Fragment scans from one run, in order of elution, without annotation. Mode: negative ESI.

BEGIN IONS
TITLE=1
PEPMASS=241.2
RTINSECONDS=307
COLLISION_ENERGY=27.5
141.0 100
END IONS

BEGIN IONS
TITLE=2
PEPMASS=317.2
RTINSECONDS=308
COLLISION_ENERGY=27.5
299.1 2
273.1 100
253.2 4
229.2 2
END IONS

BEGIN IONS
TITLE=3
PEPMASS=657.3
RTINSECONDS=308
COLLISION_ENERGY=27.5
566.4 11
565.2 49
482.3 23
481.3 100
421.2 3
403.1 7
381.2 3
329.0 51
254.2 3
253.2 12
246.1 2
245.1 36
END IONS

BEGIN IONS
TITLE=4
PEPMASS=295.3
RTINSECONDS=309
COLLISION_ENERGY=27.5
278.3 12
277.1 100
252.2 2
251.1 14
195.1 11
183.0 6
181.1 8
180.1 3
179.1 27
172.1 3
171.0 52
169.1 2
155.1 2
113.1 3
END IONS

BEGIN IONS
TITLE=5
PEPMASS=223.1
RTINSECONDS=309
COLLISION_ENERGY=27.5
223.1 37
205.1 100
203.2 2
179.2 6
177.6 2
83.0 3
END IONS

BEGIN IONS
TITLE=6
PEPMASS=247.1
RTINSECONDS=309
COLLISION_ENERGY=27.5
229.2 3
203.1 100
149.0 9
END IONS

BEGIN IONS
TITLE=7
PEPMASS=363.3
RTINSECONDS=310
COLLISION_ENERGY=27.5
345.2 95
344.1 33
329.4 21
327.1 25
319.2 100
318.3 88
317.4 27
306.1 21
301.3 28
289.2 35
288.3 22
282.7 17
273.3 18
268.3 52
END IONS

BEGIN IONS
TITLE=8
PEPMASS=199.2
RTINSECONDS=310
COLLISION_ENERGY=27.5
199.1 100
END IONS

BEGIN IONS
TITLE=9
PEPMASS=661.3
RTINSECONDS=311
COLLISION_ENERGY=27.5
570.2 3
569.2 13
508.4 5
507.3 26
489.3 11
434.3 16
433.3 100
307.1 6
279.3 2
245.1 6
END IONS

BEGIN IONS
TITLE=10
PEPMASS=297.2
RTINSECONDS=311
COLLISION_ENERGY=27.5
280.2 7
279.3 45
186.1 7
185.1 100
183.0 2
169.1 3
END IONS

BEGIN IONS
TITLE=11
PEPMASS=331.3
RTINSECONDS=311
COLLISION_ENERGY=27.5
331.2 4
314.3 19
313.2 100
279.3 3
END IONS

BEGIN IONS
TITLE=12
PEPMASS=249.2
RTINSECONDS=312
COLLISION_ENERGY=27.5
231.1 15
205.2 100
204.4 4
151.0 6
END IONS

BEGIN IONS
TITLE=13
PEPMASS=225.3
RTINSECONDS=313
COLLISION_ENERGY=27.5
225.1 100
208.1 1
207.0 4
181.1 1
82.9 1
END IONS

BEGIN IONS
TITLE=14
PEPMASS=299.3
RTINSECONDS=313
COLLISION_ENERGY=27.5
299.2 5
297.4 7
282.2 18
281.2 100
280.1 13
254.2 13
253.2 56
239.2 13
227.2 4
186.0 3
185.0 24
184.0 29
183.0 26
169.1 4
END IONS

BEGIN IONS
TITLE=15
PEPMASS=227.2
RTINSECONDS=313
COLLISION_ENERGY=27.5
227.2 100
212.2 6
208.2 54
END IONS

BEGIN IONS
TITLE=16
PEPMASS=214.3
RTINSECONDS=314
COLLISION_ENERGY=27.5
214.1 100
195.2 3
END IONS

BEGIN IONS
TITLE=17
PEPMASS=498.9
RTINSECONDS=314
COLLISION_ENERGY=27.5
481.4 26
479.6 9
455.5 6
453.5 7
437.8 7
425.4 23
418.4 5
417.7 7
370.4 7
250.4 6
249.3 100
226.1 7
225.2 32
205.1 5
END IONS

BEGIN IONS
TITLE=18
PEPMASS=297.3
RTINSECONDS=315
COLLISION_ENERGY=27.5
297.2 24
279.3 8
254.3 16
253.2 100
233.2 4
225.2 3
197.0 3
185.1 5
183.9 52
182.9 37
169.1 3
155.1 16
143.0 8
139.1 16
END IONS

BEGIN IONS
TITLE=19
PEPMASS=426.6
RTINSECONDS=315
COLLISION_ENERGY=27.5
407.4 3
383.3 3
382.2 4
381.3 6
369.2 6
368.1 14
363.5 2
321.2 9
320.3 10
319.3 100
END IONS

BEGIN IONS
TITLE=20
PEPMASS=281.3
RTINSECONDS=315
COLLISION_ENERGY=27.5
281.2 100
264.4 23
263.2 83
262.4 14
253.5 4
251.3 5
237.0 6
235.2 2
197.2 3
169.1 4
155.0 2
139.3 3
96.7 5
83.1 2
END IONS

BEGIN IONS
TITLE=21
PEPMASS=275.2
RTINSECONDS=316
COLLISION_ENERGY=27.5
257.2 6
232.2 2
231.2 100
177.1 12
END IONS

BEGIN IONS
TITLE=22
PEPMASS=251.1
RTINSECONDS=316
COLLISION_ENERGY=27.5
251.3 19
234.1 5
233.2 100
231.1 3
206.2 12
196.1 3
182.1 2
83.0 2
END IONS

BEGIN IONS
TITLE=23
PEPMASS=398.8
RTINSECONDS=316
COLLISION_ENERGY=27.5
381.4 5
379.5 3
371.3 100
370.1 11
355.2 86
354.2 22
343.4 19
331.4 4
327.2 37
314.2 3
313.5 4
285.1 9
283.3 7
257.2 8
END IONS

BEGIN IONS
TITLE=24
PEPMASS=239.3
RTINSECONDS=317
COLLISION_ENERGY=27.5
239.2 100
223.4 1
222.2 3
221.1 17
END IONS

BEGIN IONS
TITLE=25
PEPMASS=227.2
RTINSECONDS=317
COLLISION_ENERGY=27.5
227.1 100
209.2 2
153.1 1
END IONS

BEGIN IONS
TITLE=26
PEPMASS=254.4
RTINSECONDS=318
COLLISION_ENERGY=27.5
254.4 100
237.2 3
235.3 7
234.3 24
233.3 7
210.9 1
209.0 2
197.2 8
185.2 2
145.0 1
END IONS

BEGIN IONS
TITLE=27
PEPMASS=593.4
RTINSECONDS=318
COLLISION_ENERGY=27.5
414.2 13
413.2 88
333.1 4
316.1 4
315.1 65
278.2 17
277.2 100
241.0 52
223.0 5
END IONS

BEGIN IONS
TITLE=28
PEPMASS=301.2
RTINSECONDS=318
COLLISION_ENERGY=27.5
283.2 3
257.2 100
203.2 5
END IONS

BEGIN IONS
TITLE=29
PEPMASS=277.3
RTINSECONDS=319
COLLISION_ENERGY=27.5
275.3 5
260.2 5
259.2 25
257.2 4
234.2 6
233.2 100
191.1 2
179.1 6
END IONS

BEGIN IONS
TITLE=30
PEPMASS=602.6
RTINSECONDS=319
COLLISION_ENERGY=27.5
433.4 2
302.2 14
301.2 100
278.2 14
277.2 100
258.3 4
257.3 34
203.1 4
END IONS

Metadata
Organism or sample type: Rattus norvegicus
Mass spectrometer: Thermo Q Exactive Orbitrap
Preparation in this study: Brain hemisphere flash frozen in liquid nitrogen; reversed phase ACE Excel 2 C18-PFP column (100 x 2.1 mm, 2 um); Thermo Q Exactive Orbitrap, positive and negative modes.
Material: brain tissue
Method: negative mode, reversed phase C18-PFP
Sample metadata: chromatography: Reversed phase; ACE Excel 2 C18-PFP (100 x 2.1mm, 2um)
Title: Cocaine administration and withdrawal
Accession: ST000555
